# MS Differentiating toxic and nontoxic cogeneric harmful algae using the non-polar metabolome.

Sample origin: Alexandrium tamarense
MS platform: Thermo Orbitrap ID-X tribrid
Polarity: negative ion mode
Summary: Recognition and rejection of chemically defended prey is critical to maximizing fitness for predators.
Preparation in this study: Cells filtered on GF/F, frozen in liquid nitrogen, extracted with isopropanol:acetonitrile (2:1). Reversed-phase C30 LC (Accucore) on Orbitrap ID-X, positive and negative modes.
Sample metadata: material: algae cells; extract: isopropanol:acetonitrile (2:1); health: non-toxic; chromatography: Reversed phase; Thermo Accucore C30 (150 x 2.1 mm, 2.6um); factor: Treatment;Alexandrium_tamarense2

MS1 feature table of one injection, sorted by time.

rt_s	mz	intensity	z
327	1363.941	2.6e5	1
327	844.571	2.0e5	1
328	1378.044	5.8e5	1
328	1305.899	4.6e5	-
328	858.596	2.7e5	1
328	735.589	2.6e5	-
328	1235.895	2.2e5	1
328	1380.021	1.9e5	1
328	173.436	1.8e5	-
328	970.545	1.2e6	-
328	467.284	8.3e5	1
328	900.621	7.2e5	1
328	887.626	3.0e5	1
328	704.492	2.0e5	-
328	787.610	1.8e5	1
328	1163.381	1.8e5	1
329	1033.881	5.7e5	1
329	1634.067	2.7e5	1
329	1273.874	6.2e5	1
329	825.498	5.6e5	1
329	1504.092	3.5e5	1
329	1380.051	2.7e5	1
329	789.625	1.9e5	1
330	1618.036	2.8e5	1
330	605.587	2.0e5	-
330	995.663	1.8e5	-
330	707.656	1.8e5	-
330	761.605	1.7e5	-
330	858.624	1.7e5	1
330	592.449	2.1e5	-
330	1406.037	2.0e5	1
331	881.575	9.8e5	1
331	827.539	7.6e5	1
331	880.579	2.7e5	-
331	823.515	1.9e5	1
331	293.176	3.9e5	-
331	821.630	3.4e5	1
331	858.548	2.5e5	1
333	299.099	3.7e5	-
333	345.104	1.9e5	-
333	373.010	1.8e5	-
334	1634.161	2.6e5	1
334	694.563	8.7e5	1
334	799.582	2.0e5	1
335	719.594	7.7e5	1
335	957.683	3.4e5	1
335	645.495	2.1e5	-
335	1009.555	1.7e5	1
335	789.565	8.4e5	1
335	691.500	6.6e5	1
335	697.468	4.2e5	1
335	757.562	3.1e5	1
335	856.608	1.9e5	1
335	869.553	1.8e5	1
336	1153.942	6.3e5	1
336	745.599	4.1e5	1
336	1179.942	3.1e5	1
336	1097.694	2.9e5	1
336	1152.945	1.9e5	-
336	745.610	6.7e5	1
336	787.594	6.5e5	1
336	585.473	5.7e5	1
336	672.534	2.6e5	1
336	677.572	2.2e5	1
336	849.661	1.8e5	-
337	815.641	1.8e5	1
337	1088.664	1.6e5	-
338	942.661	4.4e5	1
338	610.541	3.0e5	1
338	1179.958	2.3e5	1
339	1860.379	7.0e5	1
339	881.652	6.6e5	1
339	805.620	4.9e5	1
339	535.474	3.8e5	1
339	733.610	3.0e5	1
339	855.636	1.7e5	-
339	654.500	1.0e6	1
339	611.489	8.9e5	1
339	997.693	4.3e5	1
339	1121.695	2.8e5	1
339	841.657	2.3e5	1
339	795.615	2.0e5	1
340	1118.500	5.1e5	1
340	871.646	3.4e5	1
340	1205.974	2.6e5	1
340	987.490	2.0e5	1
340	1231.974	1.7e5	1
340	691.661	1.7e5	-
341	847.646	6.2e5	1
341	737.536	3.3e5	1
341	907.667	2.8e5	1
341	1353.831	2.1e5	1
341	1006.002	7.2e5	1
341	745.578	6.5e5	1
341	691.599	5.9e5	1
341	759.626	4.6e5	1
341	807.578	4.1e5	1
341	708.578	3.5e5	1
341	993.560	3.0e5	1
341	691.552	2.3e5	1
341	781.543	1.8e5	-
341	985.474	1.7e5	1
342	158.975	8.1e5	-
342	515.472	6.4e5	1
342	751.584	3.6e5	1
342	663.629	3.6e5	1
342	1247.310	3.2e5	1
342	593.487	3.0e5	1
342	595.542	2.9e5	1
342	750.550	1.9e5	-
342	981.524	1.7e5	1
342	639.477	3.1e5	1
342	705.512	2.8e5	-
342	547.399	2.7e5	-
342	731.528	2.6e5	1
342	591.404	2.4e5	-
342	1490.057	2.0e5	1
342	542.492	1.8e5	-
343	565.405	4.0e5	1
343	767.571	2.7e5	-
343	717.615	2.2e5	1
343	564.408	2.1e5	-
344	1627.066	3.0e5	1
344	1677.083	2.3e5	1
344	891.578	1.7e5	1
344	723.484	1.7e5	1
344	1626.064	1.7e5	-
344	799.515	1.7e5	-
345	1929.091	4.0e5	1
345	848.348	3.2e5	1
345	1832.051	2.8e5	1
346	1991.068	2.5e5	1
346	1115.540	1.7e5	-
346	1027.530	3.0e5	1
346	173.435	2.9e5	-
346	1095.523	2.5e5	1
346	1896.083	2.4e5	1
347	1000.529	5.5e5	1
347	1071.519	2.1e5	1
347	705.579	9.8e5	1
348	1120.518	2.6e5	1
348	1038.546	2.3e5	-
348	1080.557	2.1e5	1
348	1057.504	1.9e5	1
349	1670.138	2.2e5	1
349	724.519	5.3e5	1
349	1549.084	3.3e5	1
349	988.709	2.6e5	1
350	678.529	3.8e5	1
350	600.512	3.2e5	1
350	748.503	2.3e5	-
350	799.582	1.8e5	1
351	749.499	8.1e5	1
351	967.509	4.3e5	1
351	653.584	4.0e5	1
351	299.099	2.6e5	-
351	826.608	2.4e5	1
351	715.532	1.9e5	1
351	857.651	1.8e5	-
351	789.565	7.4e5	1
351	749.605	3.7e5	-
351	173.436	1.9e5	-
351	796.540	1.8e5	1
352	1258.005	4.9e5	1
352	1576.048	4.1e5	1
352	775.621	4.1e5	1
352	821.630	2.6e5	1
352	750.550	2.5e5	1
352	1053.533	2.4e5	-
352	922.505	2.1e5	-
352	921.503	1.7e5	-
352	680.515	9.1e5	-
352	1662.873	4.6e5	1
352	825.604	3.7e5	-
352	637.505	2.7e5	1
353	672.534	3.1e5	1
353	1013.550	2.7e5	1
353	551.517	2.6e5	1
354	1018.530	1.2e6	1
354	847.646	2.5e5	1
354	627.476	2.0e5	1
354	156.981	1.8e5	-
354	838.307	1.1e6	1
354	159.975	4.1e5	-
354	907.667	3.7e5	1
354	1123.710	3.5e5	1
354	897.662	2.2e5	-
354	777.600	1.9e5	1
355	830.592	9.3e5	1
355	170.833	1.9e5	-
355	657.531	1.8e5	-
355	699.568	1.8e5	1
355	1383.752	1.7e5	-
356	707.527	6.1e5	1
356	883.523	5.5e5	1
356	1033.666	3.2e5	1
357	1382.750	2.2e5	-
357	912.504	3.7e5	1
357	986.707	2.5e5	1
357	709.562	1.8e5	1
